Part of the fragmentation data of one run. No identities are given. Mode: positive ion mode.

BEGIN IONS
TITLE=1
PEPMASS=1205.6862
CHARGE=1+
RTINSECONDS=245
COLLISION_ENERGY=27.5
91.954 10
104.107 100
395.947 8
470.323 9
487.281 77
546.355 52
608.699 8
636.692 7
725.163 7
788.226 9
END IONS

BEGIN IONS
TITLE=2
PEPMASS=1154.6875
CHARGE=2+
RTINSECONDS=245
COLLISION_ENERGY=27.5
196.749 7
228.071 8
304.965 9
345.566 11
461.650 9
487.282 85
546.354 100
704.622 12
711.463 12
END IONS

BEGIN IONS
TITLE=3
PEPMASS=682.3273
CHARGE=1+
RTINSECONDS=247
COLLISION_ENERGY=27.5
65.931 28
91.948 92
91.955 100
104.107 34
184.074 46
257.142 39
487.276 50
END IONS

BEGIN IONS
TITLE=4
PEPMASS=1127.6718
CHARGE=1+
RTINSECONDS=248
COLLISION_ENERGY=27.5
91.950 43
91.955 38
104.108 100
148.895 22
152.009 22
347.799 24
371.800 28
487.281 70
546.353 61
930.475 32
985.550 28
1027.769 27
END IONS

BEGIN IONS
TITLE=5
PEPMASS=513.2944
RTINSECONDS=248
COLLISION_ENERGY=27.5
50.894 42
78.890 41
91.954 100
132.940 44
146.982 58
267.103 49
513.295 78
END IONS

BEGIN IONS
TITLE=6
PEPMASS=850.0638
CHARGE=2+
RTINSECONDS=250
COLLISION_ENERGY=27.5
133.086 34
134.307 18
147.518 21
158.038 23
170.723 24
229.243 26
251.930 26
282.933 26
311.296 100
314.560 32
656.405 35
1085.987 40
1370.421 45
END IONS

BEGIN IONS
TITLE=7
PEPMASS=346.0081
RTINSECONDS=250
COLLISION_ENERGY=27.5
60.982 48
61.007 42
91.949 47
91.954 100
145.067 51
184.074 44
279.005 57
302.030 83
END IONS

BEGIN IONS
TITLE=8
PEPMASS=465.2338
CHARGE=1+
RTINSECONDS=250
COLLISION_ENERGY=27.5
91.954 56
193.097 35
213.898 34
216.215 46
238.912 43
366.788 35
465.235 100
END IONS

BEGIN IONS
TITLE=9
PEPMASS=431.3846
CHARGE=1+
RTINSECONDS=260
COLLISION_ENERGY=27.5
75.100 21
91.058 47
91.952 66
106.045 23
155.808 27
162.900 26
167.056 42
291.973 31
361.029 100
END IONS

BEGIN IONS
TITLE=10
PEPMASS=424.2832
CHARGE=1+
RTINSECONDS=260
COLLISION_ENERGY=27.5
77.110 51
91.950 100
105.947 65
117.936 57
197.886 71
END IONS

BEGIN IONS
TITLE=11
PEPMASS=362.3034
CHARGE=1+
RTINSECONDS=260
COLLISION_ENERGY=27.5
78.082 3
91.949 4
91.954 6
212.861 4
276.721 4
346.929 4
362.304 100
END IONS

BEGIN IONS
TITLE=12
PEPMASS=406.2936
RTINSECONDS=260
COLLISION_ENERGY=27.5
91.951 7
248.163 46
266.146 4
266.174 100
301.995 5
345.993 4
360.325 36
372.027 4
END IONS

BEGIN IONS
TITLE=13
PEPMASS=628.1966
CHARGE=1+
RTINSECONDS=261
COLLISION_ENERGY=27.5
82.115 28
91.953 100
104.107 42
133.087 29
197.866 35
466.216 37
559.631 38
END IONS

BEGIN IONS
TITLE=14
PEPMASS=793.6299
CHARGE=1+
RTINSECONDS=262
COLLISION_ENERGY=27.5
91.948 52
91.953 100
93.884 38
143.955 39
286.699 37
373.001 34
441.302 39
END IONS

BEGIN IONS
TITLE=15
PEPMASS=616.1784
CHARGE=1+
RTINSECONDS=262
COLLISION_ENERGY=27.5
62.042 17
91.950 54
112.929 26
269.044 26
557.164 55
616.177 100
END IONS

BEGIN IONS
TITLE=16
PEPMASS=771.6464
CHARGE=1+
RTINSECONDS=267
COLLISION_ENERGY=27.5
56.275 65
56.502 67
62.844 79
79.494 82
99.754 68
101.113 69
118.420 74
142.470 74
153.542 82
157.102 74
219.320 100
556.188 99
END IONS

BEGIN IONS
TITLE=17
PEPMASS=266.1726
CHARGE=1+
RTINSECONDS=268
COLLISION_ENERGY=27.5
66.109 1
112.769 1
123.293 1
166.227 1
205.736 1
218.676 1
220.168 4
266.174 100
END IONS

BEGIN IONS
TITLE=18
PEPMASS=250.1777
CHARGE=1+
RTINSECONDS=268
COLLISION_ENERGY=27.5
171.039 1
250.178 100
END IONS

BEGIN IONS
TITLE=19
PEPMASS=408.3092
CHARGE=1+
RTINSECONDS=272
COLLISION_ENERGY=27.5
72.880 40
81.019 100
91.949 77
91.955 83
94.027 56
100.140 36
105.948 39
214.939 39
END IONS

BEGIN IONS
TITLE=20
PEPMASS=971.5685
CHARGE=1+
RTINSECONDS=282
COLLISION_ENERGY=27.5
81.091 18
89.060 33
91.951 97
98.002 18
266.070 18
327.788 19
756.369 21
834.660 22
971.583 100
END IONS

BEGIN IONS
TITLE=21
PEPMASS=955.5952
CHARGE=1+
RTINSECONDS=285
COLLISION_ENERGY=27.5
85.955 2
89.060 3
91.948 7
91.954 8
248.964 3
293.977 3
331.022 3
716.830 3
955.594 100
END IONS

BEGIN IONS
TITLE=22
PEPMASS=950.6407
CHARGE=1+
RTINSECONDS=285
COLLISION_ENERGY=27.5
87.045 3
89.060 4
91.951 9
133.086 4
259.170 100
552.425 3
587.054 3
803.862 4
862.751 4
929.486 3
END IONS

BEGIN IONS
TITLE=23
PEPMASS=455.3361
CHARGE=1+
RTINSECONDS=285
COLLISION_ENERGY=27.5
55.977 4
57.922 5
91.948 7
91.954 12
136.119 6
137.834 5
327.877 7
455.336 100
END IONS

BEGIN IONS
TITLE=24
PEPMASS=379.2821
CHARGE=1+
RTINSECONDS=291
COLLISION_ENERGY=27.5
91.952 25
249.931 12
264.893 12
267.158 19
335.160 12
363.846 12
379.283 100
END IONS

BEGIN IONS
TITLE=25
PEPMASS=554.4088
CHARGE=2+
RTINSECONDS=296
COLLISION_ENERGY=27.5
80.819 9
91.952 31
101.876 11
104.107 91
105.111 20
146.526 12
184.074 100
185.077 29
186.078 21
224.696 11
279.918 10
412.478 13
491.246 12
536.398 18
554.411 37
914.657 13
999.456 12
END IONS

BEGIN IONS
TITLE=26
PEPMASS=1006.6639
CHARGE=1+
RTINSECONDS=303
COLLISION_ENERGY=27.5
89.060 46
91.950 72
91.954 49
124.835 44
131.003 44
219.176 52
309.280 55
321.134 69
415.174 100
469.192 51
487.199 78
520.064 50
543.262 61
635.247 79
933.399 53
END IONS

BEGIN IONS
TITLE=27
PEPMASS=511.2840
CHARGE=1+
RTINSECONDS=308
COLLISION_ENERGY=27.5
68.993 26
91.953 65
142.940 100
186.121 34
266.310 34
305.233 35
436.687 34
468.336 31
END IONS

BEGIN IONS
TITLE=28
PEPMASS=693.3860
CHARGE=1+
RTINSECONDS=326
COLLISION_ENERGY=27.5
77.043 4
91.951 9
175.088 6
203.119 100
235.091 5
249.031 3
693.387 73
END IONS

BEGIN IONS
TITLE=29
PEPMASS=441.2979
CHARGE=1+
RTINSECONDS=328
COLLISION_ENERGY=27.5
58.919 13
82.086 20
87.091 17
91.953 33
207.203 17
217.092 16
245.061 16
441.293 100
END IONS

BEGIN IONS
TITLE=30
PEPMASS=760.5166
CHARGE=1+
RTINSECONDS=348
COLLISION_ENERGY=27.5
89.060 4
91.954 8
148.004 100
184.074 37
395.256 5
502.262 20
END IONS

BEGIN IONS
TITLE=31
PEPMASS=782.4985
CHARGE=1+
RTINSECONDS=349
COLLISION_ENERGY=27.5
91.953 15
105.073 6
109.996 7
184.074 66
220.027 8
459.234 9
561.603 7
635.474 7
782.498 100
END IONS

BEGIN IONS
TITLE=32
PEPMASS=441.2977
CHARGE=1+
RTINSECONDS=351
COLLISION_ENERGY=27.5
85.057 6
91.950 9
91.955 9
119.029 6
159.022 6
315.157 8
395.934 8
441.298 100
END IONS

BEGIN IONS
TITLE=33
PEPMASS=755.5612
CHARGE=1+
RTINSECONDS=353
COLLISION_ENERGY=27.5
59.076 45
89.060 44
91.948 91
91.954 100
146.971 46
162.019 44
168.941 52
182.973 47
253.774 52
650.399 54
END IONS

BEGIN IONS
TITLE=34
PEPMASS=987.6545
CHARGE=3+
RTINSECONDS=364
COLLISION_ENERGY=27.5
218.671 11
225.369 9
302.186 9
309.279 100
310.282 22
603.877 12
690.865 13
692.760 12
842.514 13
2161.801 14
2624.108 15
2845.083 17
END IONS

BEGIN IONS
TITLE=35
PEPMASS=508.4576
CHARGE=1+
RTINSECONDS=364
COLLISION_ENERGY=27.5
70.949 29
89.060 100
91.950 63
220.780 36
237.839 40
275.828 35
278.207 34
END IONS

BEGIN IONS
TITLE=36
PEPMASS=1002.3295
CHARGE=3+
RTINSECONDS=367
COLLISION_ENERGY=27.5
234.072 9
241.100 13
266.895 11
309.280 100
405.074 12
1239.552 15
END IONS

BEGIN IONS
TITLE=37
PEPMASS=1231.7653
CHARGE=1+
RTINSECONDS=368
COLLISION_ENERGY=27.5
91.098 8
91.950 55
192.815 8
1096.726 9
1231.768 100
END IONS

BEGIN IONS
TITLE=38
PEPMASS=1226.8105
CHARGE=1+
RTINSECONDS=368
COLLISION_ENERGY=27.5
91.954 20
132.127 5
170.095 6
203.106 7
259.170 100
314.711 8
999.398 7
1114.982 8
END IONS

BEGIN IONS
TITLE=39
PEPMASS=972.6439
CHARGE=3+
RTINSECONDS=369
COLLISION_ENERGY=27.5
309.279 100
310.283 11
341.745 10
1164.793 12
1234.098 12
1291.189 12
1630.836 15
END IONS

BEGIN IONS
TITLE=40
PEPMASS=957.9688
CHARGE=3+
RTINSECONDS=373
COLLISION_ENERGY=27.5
206.163 8
309.279 100
310.282 16
448.491 10
449.769 12
475.760 11
564.465 12
897.907 14
1932.705 19
2613.786 17
2728.151 18
END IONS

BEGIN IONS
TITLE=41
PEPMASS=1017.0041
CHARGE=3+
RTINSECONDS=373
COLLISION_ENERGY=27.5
226.065 14
290.911 13
309.280 100
310.284 30
340.331 14
501.488 15
533.773 14
726.669 16
946.627 17
1099.329 17
2485.264 20
END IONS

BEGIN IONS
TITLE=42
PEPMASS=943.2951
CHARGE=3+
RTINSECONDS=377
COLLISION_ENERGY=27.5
208.854 7
309.280 100
310.283 19
375.474 9
END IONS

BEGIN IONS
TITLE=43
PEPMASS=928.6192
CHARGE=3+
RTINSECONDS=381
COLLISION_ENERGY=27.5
202.006 7
216.783 8
227.615 7
239.875 8
268.654 9
284.752 9
284.785 9
309.280 100
310.285 15
402.473 9
456.518 10
545.439 11
546.686 11
694.517 12
816.852 12
END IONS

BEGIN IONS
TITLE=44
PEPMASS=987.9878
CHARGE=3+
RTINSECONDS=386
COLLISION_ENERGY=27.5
227.079 10
309.279 100
310.282 24
713.620 13
765.242 15
1272.349 14
2093.085 19
END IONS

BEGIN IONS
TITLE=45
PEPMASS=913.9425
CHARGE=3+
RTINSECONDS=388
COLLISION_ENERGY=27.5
193.550 12
230.453 12
283.176 11
309.280 100
310.284 18
569.754 15
1591.549 19
1711.367 23
END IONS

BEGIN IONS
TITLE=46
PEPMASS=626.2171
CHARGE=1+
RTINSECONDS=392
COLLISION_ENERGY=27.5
91.950 100
248.929 38
432.971 40
542.260 41
622.840 42
END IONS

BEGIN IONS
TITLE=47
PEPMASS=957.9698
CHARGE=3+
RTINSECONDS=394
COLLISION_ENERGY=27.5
228.984 9
309.280 100
310.283 24
319.332 10
364.879 13
454.030 12
636.069 13
755.163 15
835.764 16
1006.628 15
1344.684 17
END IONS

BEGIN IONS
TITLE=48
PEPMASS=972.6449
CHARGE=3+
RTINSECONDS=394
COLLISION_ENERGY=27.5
204.674 9
241.258 11
249.679 11
309.279 100
310.284 17
346.508 14
349.848 14
700.511 14
852.152 13
END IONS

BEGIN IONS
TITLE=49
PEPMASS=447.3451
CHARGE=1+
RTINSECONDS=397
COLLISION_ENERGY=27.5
53.076 3
77.979 4
91.953 18
127.948 4
447.346 100
END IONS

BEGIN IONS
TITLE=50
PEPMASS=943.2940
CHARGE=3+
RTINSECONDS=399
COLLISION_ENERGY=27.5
196.102 10
200.949 10
202.408 9
309.279 100
371.447 12
409.388 14
545.584 15
550.954 14
601.343 20
END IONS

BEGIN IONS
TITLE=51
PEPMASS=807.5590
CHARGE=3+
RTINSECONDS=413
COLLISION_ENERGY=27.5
179.258 5
184.074 100
185.077 22
189.027 6
192.226 5
265.248 6
291.340 5
309.281 21
310.284 8
319.988 6
447.269 7
745.785 7
1846.496 9
1986.464 8
END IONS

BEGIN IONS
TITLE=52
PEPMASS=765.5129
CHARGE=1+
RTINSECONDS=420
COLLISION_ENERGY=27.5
86.097 27
91.950 45
146.982 31
514.461 100
638.455 74
END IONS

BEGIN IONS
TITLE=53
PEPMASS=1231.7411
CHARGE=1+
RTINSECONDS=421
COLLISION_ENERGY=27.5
91.052 12
91.948 21
91.954 38
223.243 9
557.758 12
896.709 13
1231.752 100
END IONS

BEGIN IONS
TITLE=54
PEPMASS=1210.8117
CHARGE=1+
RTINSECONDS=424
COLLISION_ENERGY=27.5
91.953 4
203.108 8
259.170 100
END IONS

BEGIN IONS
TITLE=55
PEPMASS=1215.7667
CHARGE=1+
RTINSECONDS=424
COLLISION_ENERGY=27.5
91.952 7
135.087 6
297.869 2
313.190 3
459.547 3
937.406 3
937.580 5
1215.773 100
END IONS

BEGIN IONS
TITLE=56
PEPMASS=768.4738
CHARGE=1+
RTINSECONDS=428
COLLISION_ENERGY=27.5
86.097 33
91.953 13
146.982 100
372.960 12
495.441 30
517.423 60
641.419 31
700.492 22
END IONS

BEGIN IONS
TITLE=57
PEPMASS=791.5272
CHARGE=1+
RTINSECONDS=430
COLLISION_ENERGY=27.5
60.053 7
65.979 5
76.055 6
78.074 6
86.097 21
91.951 27
132.040 6
146.982 18
540.477 100
664.471 46
709.602 6
723.536 13
END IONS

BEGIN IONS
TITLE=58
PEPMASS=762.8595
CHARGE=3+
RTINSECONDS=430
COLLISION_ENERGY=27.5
164.811 9
177.112 10
184.073 18
192.279 10
309.280 100
310.282 18
385.041 13
394.490 15
517.888 13
525.745 13
670.377 16
930.754 15
END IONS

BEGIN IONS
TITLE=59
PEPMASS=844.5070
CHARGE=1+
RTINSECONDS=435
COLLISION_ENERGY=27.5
86.097 19
91.953 71
146.982 30
337.313 17
455.419 19
593.453 100
717.448 19
END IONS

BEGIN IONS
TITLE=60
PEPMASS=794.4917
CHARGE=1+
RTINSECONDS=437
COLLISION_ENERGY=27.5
72.090 19
86.097 42
86.104 21
91.952 90
146.982 100
184.075 26
543.436 42
667.438 28
697.175 27
END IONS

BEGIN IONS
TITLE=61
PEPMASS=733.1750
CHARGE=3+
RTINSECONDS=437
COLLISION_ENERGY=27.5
153.692 9
184.074 50
185.077 20
219.051 13
309.280 100
1566.459 20
END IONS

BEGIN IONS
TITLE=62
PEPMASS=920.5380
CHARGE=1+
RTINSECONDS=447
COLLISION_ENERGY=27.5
86.097 27
91.949 8
126.089 4
146.982 47
161.109 4
225.758 6
335.337 5
420.161 4
500.496 5
669.488 100
793.479 22
852.548 12
END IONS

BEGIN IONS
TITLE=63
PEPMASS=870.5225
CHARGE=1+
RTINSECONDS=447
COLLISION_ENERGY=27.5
86.097 28
91.953 18
106.999 5
146.982 50
160.819 5
175.003 5
301.958 5
311.259 7
527.471 6
597.485 8
619.472 100
743.464 35
802.532 16
829.574 6
END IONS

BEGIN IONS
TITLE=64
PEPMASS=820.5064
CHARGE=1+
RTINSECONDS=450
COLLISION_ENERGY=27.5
86.097 31
91.953 16
101.956 5
146.982 100
184.075 10
272.330 4
272.977 5
314.350 4
547.470 27
566.216 5
569.455 73
693.448 29
752.518 19
END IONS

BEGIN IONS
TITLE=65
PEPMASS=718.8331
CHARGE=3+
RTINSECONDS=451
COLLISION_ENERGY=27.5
179.939 21
309.281 100
391.812 26
514.552 26
528.764 26
689.680 30
1116.073 40
1258.009 35
1391.296 38
1704.102 36
END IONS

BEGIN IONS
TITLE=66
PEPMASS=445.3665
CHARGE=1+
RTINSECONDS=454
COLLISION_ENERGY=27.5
57.070 41
62.889 35
75.949 38
139.075 46
200.146 52
201.835 38
254.965 42
336.955 37
426.217 44
445.368 100
END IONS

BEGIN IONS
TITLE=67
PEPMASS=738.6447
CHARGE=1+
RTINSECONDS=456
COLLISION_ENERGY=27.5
91.950 15
135.943 4
184.074 100
230.912 4
238.939 4
334.239 4
END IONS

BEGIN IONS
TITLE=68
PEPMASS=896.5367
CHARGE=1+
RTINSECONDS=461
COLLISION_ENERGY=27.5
86.097 30
91.948 8
91.954 9
111.024 3
146.982 64
337.272 6
533.514 4
585.234 4
623.500 7
645.488 100
660.551 4
769.480 27
828.547 10
END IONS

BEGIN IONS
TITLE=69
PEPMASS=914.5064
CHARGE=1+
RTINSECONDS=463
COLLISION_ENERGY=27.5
86.097 44
91.948 26
91.954 32
116.100 17
146.983 100
233.760 16
410.306 15
573.490 18
595.470 78
646.487 39
650.223 17
719.466 30
END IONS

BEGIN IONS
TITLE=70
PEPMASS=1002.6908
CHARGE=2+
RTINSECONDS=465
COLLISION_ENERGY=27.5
146.244 8
164.656 10
170.067 9
180.868 11
193.275 9
214.823 10
240.931 10
264.036 12
309.279 100
310.281 15
408.528 13
476.219 14
END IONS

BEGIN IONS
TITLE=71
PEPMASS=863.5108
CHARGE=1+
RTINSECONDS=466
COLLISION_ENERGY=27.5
91.949 40
91.953 57
112.859 34
123.065 32
146.982 100
182.970 29
305.684 32
550.671 33
595.471 81
719.462 60
737.376 31
778.538 61
801.312 31
849.892 37
END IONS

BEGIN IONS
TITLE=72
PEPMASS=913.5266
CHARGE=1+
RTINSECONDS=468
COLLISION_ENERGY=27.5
86.097 24
91.949 27
91.956 14
146.982 29
206.854 9
211.084 8
252.098 9
276.803 9
301.133 8
354.669 7
411.863 8
423.829 10
623.503 13
645.486 100
769.471 35
828.549 21
END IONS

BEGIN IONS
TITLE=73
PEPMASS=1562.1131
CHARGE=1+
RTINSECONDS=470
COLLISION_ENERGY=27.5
134.495 11
184.074 100
235.052 15
237.395 16
241.957 14
340.802 19
355.913 20
645.491 74
699.419 21
742.125 23
1064.092 22
END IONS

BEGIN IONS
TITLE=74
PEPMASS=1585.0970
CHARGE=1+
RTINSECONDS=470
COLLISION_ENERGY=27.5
116.839 19
130.062 23
144.320 23
146.982 40
151.029 24
197.360 27
205.522 32
224.780 32
290.982 28
329.262 31
369.306 32
584.604 39
645.495 100
909.961 44
1111.637 48
1582.749 49
END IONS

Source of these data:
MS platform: Thermo Q Exactive Orbitrap
Run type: pooled QC
Sample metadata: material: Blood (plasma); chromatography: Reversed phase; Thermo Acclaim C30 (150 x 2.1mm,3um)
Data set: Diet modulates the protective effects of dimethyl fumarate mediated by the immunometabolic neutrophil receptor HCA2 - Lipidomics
